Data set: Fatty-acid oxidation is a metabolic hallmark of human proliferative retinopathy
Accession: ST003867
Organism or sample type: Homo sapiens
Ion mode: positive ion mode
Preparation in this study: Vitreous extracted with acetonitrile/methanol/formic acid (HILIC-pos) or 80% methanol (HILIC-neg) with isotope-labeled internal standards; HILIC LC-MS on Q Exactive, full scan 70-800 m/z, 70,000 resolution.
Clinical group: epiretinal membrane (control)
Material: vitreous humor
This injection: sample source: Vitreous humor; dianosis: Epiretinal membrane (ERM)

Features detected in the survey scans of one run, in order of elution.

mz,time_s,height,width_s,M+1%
214.085,390,8.4e4,4,-
130.086,390,8.3e4,24,-
413.266,390,7.8e4,13,31
194.115,390,7.7e4,14,-
385.379,390,8.0e5,3,24
136.048,390,6.1e5,2,-
250.178,390,2.7e5,14,-
184.144,390,1.4e5,10,-
213.178,390,1.1e5,4,41
254.175,390,8.0e4,3,-
282.170,390,7.3e4,4,-
498.401,391,2.6e5,4,27
115.069,391,7.9e5,2,-
173.081,391,8.6e4,26,-
383.363,391,8.3e4,3,-
476.306,392,8.2e5,5,24
217.014,392,3.9e5,3,-
138.091,392,2.7e5,6,-
219.013,392,1.5e5,3,-
160.133,392,1.3e5,5,-
144.138,392,1.2e5,4,-
151.096,392,9.8e4,4,-
226.951,392,8.7e4,6,-
278.903,392,7.4e4,8,-
270.978,392,8.4e4,5,-
156.138,393,6.6e5,4,12
83.085,393,2.2e5,4,-
667.478,393,8.2e4,3,104
279.174,393,7.8e4,5,-
114.063,393,9.6e5,3,-
149.107,393,2.6e5,4,-
113.476,393,2.4e5,4,-
114.660,393,1.8e5,4,-
158.961,393,1.5e5,3,-
208.944,393,8.2e4,3,-
420.332,393,8.0e4,25,-
114.034,394,5.1e5,4,-
381.213,394,2.2e5,3,-
114.070,394,6.9e5,4,-
137.045,394,6.4e5,4,-
152.022,394,3.9e5,5,-
250.104,394,2.2e5,4,-
358.310,394,1.9e5,3,-
111.092,394,1.2e5,5,-
215.093,395,1.3e6,46,-
228.122,395,3.4e5,4,-
215.212,395,2.8e5,3,-
146.154,395,2.4e5,5,-
158.118,395,1.9e5,4,-
177.075,396,3.5e5,5,-
392.287,396,1.2e5,6,-
136.051,396,1.9e5,4,-
766.574,396,1.4e5,3,44
357.348,397,5.9e5,4,24
794.606,397,2.3e5,4,-
146.060,397,1.6e5,4,-
667.479,397,9.1e4,2,-
462.147,397,8.9e4,21,-
217.107,397,5.0e5,8,-
391.284,397,2.6e5,323,-
427.390,397,9.6e4,3,-
142.098,397,9.3e4,3,-
110.020,397,7.4e4,3,-
249.061,398,7.0e5,5,14
159.092,398,2.2e5,5,-
136.112,398,2.0e5,4,-
155.107,398,9.0e4,42,-
157.076,398,8.8e4,3,-
782.570,398,1.3e6,4,54
227.079,398,2.2e5,4,-
257.259,398,1.3e5,3,-
796.623,398,1.0e5,3,57
768.591,399,1.4e5,4,56
257.077,399,4.2e5,5,10
267.112,399,2.8e5,6,11
228.196,399,1.3e5,42,-
289.094,399,7.9e4,5,-
146.092,400,1.1e6,3,4
784.586,400,6.3e5,4,48
257.176,400,9.1e4,24,-
214.084,400,8.6e4,16,-
786.601,401,1.0e6,4,53
113.964,401,9.5e4,40,-
155.154,401,4.9e5,4,8
788.617,401,4.5e5,5,50
172.133,401,2.6e5,4,11
80.948,401,2.1e5,10,-
203.053,401,1.6e5,6,-
190.144,401,8.9e4,4,-
235.169,401,7.8e4,46,-
217.107,402,5.4e5,15,-
421.340,402,2.5e5,3,19
184.144,402,1.3e5,10,-
399.358,402,1.2e5,4,29
780.551,402,1.9e5,4,45
349.111,402,8.4e4,5,-
334.222,403,2.2e5,3,16
84.508,403,1.2e5,3,-
184.073,403,9.3e4,8,-
130.050,404,1.9e5,8,-
732.554,404,1.8e5,4,52
746.606,404,7.5e4,4,52
135.003,405,8.9e5,11,4
144.138,405,8.8e5,4,8
174.014,405,5.0e5,7,6
102.128,405,3.6e5,6,5
319.167,406,1.2e5,6,-
184.986,406,7.6e4,4,-
734.570,407,2.6e5,4,47
309.989,407,7.4e4,6,-
520.333,407,4.3e5,5,25
181.026,407,2.1e5,2,-
216.923,407,9.5e4,9,-
183.024,407,7.8e4,2,-
128.131,408,6.6e5,2,-
371.327,409,3.6e5,4,21
390.051,409,7.6e4,5,-
127.125,410,1.0e6,2,-
393.309,410,6.7e5,3,21
263.197,410,2.6e5,5,19
346.025,410,1.8e5,6,13
782.567,410,9.8e4,8,-
706.538,410,7.4e4,3,40
149.060,410,4.9e5,5,9
131.049,410,2.8e5,4,10
397.111,410,1.8e5,4,19
473.149,410,1.2e5,4,20
190.086,410,1.1e5,4,-
156.103,410,8.6e4,4,-
465.099,410,8.6e4,4,-
88.076,411,6.6e5,5,5
405.161,411,3.0e5,4,21
217.094,411,2.5e5,4,-
157.110,411,2.4e5,4,-
188.068,411,1.7e5,3,-
365.105,411,1.6e5,3,-
190.144,411,1.6e5,4,-
126.118,411,1.4e5,4,-
287.993,411,1.3e5,5,-
196.118,411,1.2e5,4,-
103.054,411,1.1e5,4,-
415.117,411,1.0e5,3,-
198.136,411,8.5e4,4,-
592.222,411,8.2e4,3,31
172.133,411,4.1e5,6,-
137.087,411,1.3e5,4,-
113.060,411,8.9e4,47,-
109.092,412,1.3e5,4,-
413.212,412,1.3e5,4,18
296.043,412,1.0e5,4,-
354.075,412,1.4e5,5,-
114.091,413,6.8e5,43,-
118.065,413,5.0e5,28,-
406.132,413,3.6e5,5,15
270.170,413,2.3e5,4,17
229.227,413,1.2e5,4,-
124.112,413,1.4e5,41,-
170.027,413,1.1e5,34,-
421.156,413,1.0e5,3,-
299.269,413,9.7e4,4,-
413.106,413,7.5e4,4,-
136.048,414,7.0e5,8,-
118.086,414,7.7e4,26,-
323.267,414,7.4e4,4,-
123.044,414,3.2e5,4,7
122.096,414,2.9e5,5,7
240.232,414,1.7e5,4,16
119.049,414,1.7e5,4,-
299.119,414,1.2e5,3,-
204.063,414,9.3e4,4,-
429.101,415,2.3e5,3,19
147.044,415,1.8e5,4,-
303.988,415,1.3e5,5,-
294.033,415,1.1e5,5,-
497.088,415,9.2e4,4,-
406.046,415,7.5e4,5,-
338.059,415,7.5e4,5,-
362.020,416,2.7e5,5,11
112.039,416,1.3e5,4,-
130.098,416,7.8e4,7,-
226.951,417,8.1e5,4,-
174.149,418,8.9e5,4,10
203.223,418,1.6e5,30,15
159.969,418,7.9e4,31,-
176.164,418,7.9e4,4,-
182.985,419,9.1e5,35,-
270.978,419,2.9e5,10,7
250.178,419,2.2e5,30,-
234.928,419,8.1e4,13,-
365.277,419,1.3e6,5,17
88.112,419,9.0e4,31,-
124.087,420,1.3e6,5,-
74.060,420,7.5e5,5,3
343.296,420,6.2e5,4,22
80.948,420,2.3e5,5,-
216.923,420,2.1e5,8,-
141.000,420,5.5e5,28,-
158.154,421,5.4e5,5,9
253.128,421,1.7e5,5,13
275.110,421,8.8e4,6,-
564.359,421,3.2e5,4,29
111.055,421,2.4e5,9,7
147.993,421,1.0e5,6,-
87.055,422,5.1e5,13,-
304.894,422,2.3e5,10,-
160.108,422,1.9e5,4,-
188.164,422,7.9e4,5,-
86.096,423,6.8e5,2,-
81.045,423,1.3e5,5,-
211.119,423,8.8e4,4,-
99.055,423,8.0e4,4,-
90.091,423,8.5e5,4,3
149.023,424,5.8e5,15,-
217.107,424,5.0e5,27,-
116.082,424,4.7e5,3,5
126.066,425,1.6e5,4,-
133.105,426,9.0e5,4,3
312.041,426,7.3e5,5,9
329.142,426,3.4e5,3,14
397.130,426,2.4e5,4,17
254.009,426,2.1e5,4,-
263.197,426,1.8e5,5,17
104.082,426,1.5e5,4,-
321.996,426,1.3e5,5,-
244.053,426,1.2e5,5,-
356.067,426,1.1e5,5,-
389.983,426,1.1e5,6,-
192.040,426,9.9e4,4,-
339.098,426,8.6e4,3,-
150.128,426,4.8e5,2,-
128.143,427,3.9e5,4,8
273.254,427,6.6e5,4,14
150.128,428,1.2e6,3,9
785.653,428,9.3e4,6,51
130.109,429,1.4e5,37,-
174.149,430,4.7e5,4,8
167.093,430,3.6e5,4,7
86.060,430,2.3e5,6,-
214.141,430,1.2e6,4,9
133.032,431,1.1e6,5,5
194.022,431,1.1e6,5,5
104.053,431,4.6e5,4,4
329.997,431,2.6e5,4,-
271.965,431,7.3e4,5,-
90.977,432,4.3e5,20,-
128.082,432,3.6e5,4,-
254.009,433,8.5e4,5,-
152.071,433,1.3e5,5,-
397.130,433,8.2e4,4,-
329.142,433,7.6e4,4,-
389.983,433,7.5e4,5,-
165.114,434,1.0e6,4,-
87.100,434,2.0e5,5,-
608.385,434,1.7e5,4,34
170.027,434,9.1e4,10,-
321.996,434,9.0e4,5,-
244.053,434,7.4e4,5,-
75.100,434,8.1e5,6,-
88.076,434,2.1e5,8,-
144.102,435,1.3e5,5,-
259.202,435,9.1e4,4,-
316.248,435,8.5e4,4,-
729.591,435,1.2e5,4,49
175.071,435,9.4e4,4,-
731.607,436,1.7e5,5,50
72.081,436,8.1e4,43,-
134.118,436,1.1e6,4,6
116.107,436,1.0e5,5,-
115.087,436,9.9e4,4,-
89.071,436,8.0e4,43,-
312.041,437,6.1e5,7,-
270.978,437,4.1e5,2,-
104.107,437,2.9e5,4,-
156.100,437,2.0e5,3,-
751.572,437,1.6e5,3,34
242.925,437,1.1e5,3,-
440.869,437,8.4e4,4,-
226.069,437,7.8e4,3,-
753.588,437,1.5e5,3,46
122.081,437,1.1e5,4,-
144.063,437,8.6e4,3,-
314.233,437,7.4e4,3,-
173.078,438,1.8e5,4,-
371.151,438,9.5e4,3,-
126.066,438,8.9e4,4,-
725.557,438,5.0e5,4,47
793.544,438,3.5e5,4,47
703.575,438,2.2e5,3,42
217.105,438,1.4e5,4,-
157.084,441,6.2e5,7,-
771.352,441,4.1e5,5,-
261.131,441,1.5e5,5,-
185.115,441,6.3e5,6,-
70.540,441,4.8e5,5,-
129.052,441,3.2e5,7,-
78.094,441,3.1e5,5,-
668.870,441,2.9e5,4,-
85.648,441,2.7e5,4,-
226.565,441,2.2e5,6,-
193.131,441,2.0e5,4,-
107.727,441,1.8e5,6,-
100.757,441,1.0e5,4,-
226.942,442,5.3e5,5,-
227.340,442,4.2e5,6,-
737.359,442,2.9e5,3,-
239.089,442,2.2e5,8,-
93.203,442,1.9e5,5,-
159.192,442,1.9e5,5,-
413.266,442,1.7e5,6,-
226.562,442,1.6e5,5,-
90.730,442,1.5e5,6,-
158.737,442,9.9e4,6,-
736.857,442,1.0e6,4,-
226.944,442,9.6e5,6,-
236.071,442,9.3e5,7,7
199.991,442,3.1e5,5,-
78.094,442,8.5e4,5,-
132.003,443,1.0e6,6,4
301.141,443,1.9e5,3,-
703.365,443,1.8e5,4,-
171.099,443,1.2e5,5,-
90.978,443,5.3e5,5,-
296.943,443,2.5e5,5,-
90.979,443,2.1e5,4,-
90.974,443,2.0e5,5,-
305.157,443,2.0e5,6,-
245.222,444,5.2e5,3,16
226.941,444,3.2e5,6,-
226.964,444,2.6e5,7,-
267.204,444,1.8e5,3,-
216.923,444,1.8e5,8,-
90.980,444,1.2e5,6,-
180.007,444,1.1e5,3,-
86.096,444,7.4e5,5,-
158.957,444,1.2e5,6,-
225.299,444,8.4e4,2,-
310.201,445,1.9e5,3,-
385.144,445,9.3e4,2,-
440.869,445,8.3e4,5,-
311.194,445,7.7e4,6,-
210.053,445,1.7e5,4,-
123.092,445,1.2e5,7,-
188.071,446,3.7e5,4,16
337.113,446,3.6e5,4,21
232.115,446,1.6e5,6,-
402.233,446,1.2e5,2,-
697.525,446,7.9e4,3,-
288.217,446,7.7e4,4,-
304.894,446,1.7e5,7,-
285.100,446,1.0e5,3,-
286.090,447,8.0e4,3,-
451.215,447,7.4e4,3,-
245.186,447,2.0e5,3,-
446.260,447,1.3e5,3,-
207.990,447,7.5e4,5,-
141.000,448,6.1e5,3,-
70.065,448,3.0e5,3,-
172.094,448,1.3e5,6,-
118.086,448,1.2e6,2,-
72.081,448,1.2e6,2,-
114.091,448,6.3e5,18,-
136.048,448,1.7e5,8,-
114.066,449,3.3e5,18,-
126.136,449,1.1e6,2,-
185.165,450,1.8e5,4,-
490.286,450,8.5e4,3,-
141.000,450,6.3e5,3,-
230.038,450,4.3e5,5,8
434.000,450,3.3e5,6,9
366.012,450,2.1e5,5,-
773.937,450,8.0e4,5,-
286.201,451,6.0e5,4,14
217.107,451,5.3e5,26,-
501.987,451,4.5e5,5,11
437.086,451,2.7e5,4,12
505.073,451,2.5e5,4,-
569.975,451,2.0e5,5,-
705.949,451,9.7e4,5,-
301.111,452,7.2e5,3,12
174.124,452,4.0e5,3,-
440.172,452,3.1e5,3,20
573.061,452,2.7e5,4,21
516.210,452,1.8e5,3,19
508.160,452,1.5e5,4,-
576.147,452,1.3e5,3,-
88.112,452,1.3e5,8,-
637.962,452,1.2e5,5,-
641.048,452,9.6e4,4,-
723.258,452,8.7e4,3,-
655.270,452,8.7e4,3,-
649.098,452,7.5e4,5,-
96.081,452,7.3e4,4,-
309.161,452,6.7e5,4,8
448.222,452,3.6e5,3,19
445.136,452,2.2e5,4,-
125.130,452,2.2e5,4,-
584.197,452,2.0e5,3,12
652.184,452,1.7e5,3,17
513.124,452,1.7e5,4,-
141.066,452,1.4e5,4,-
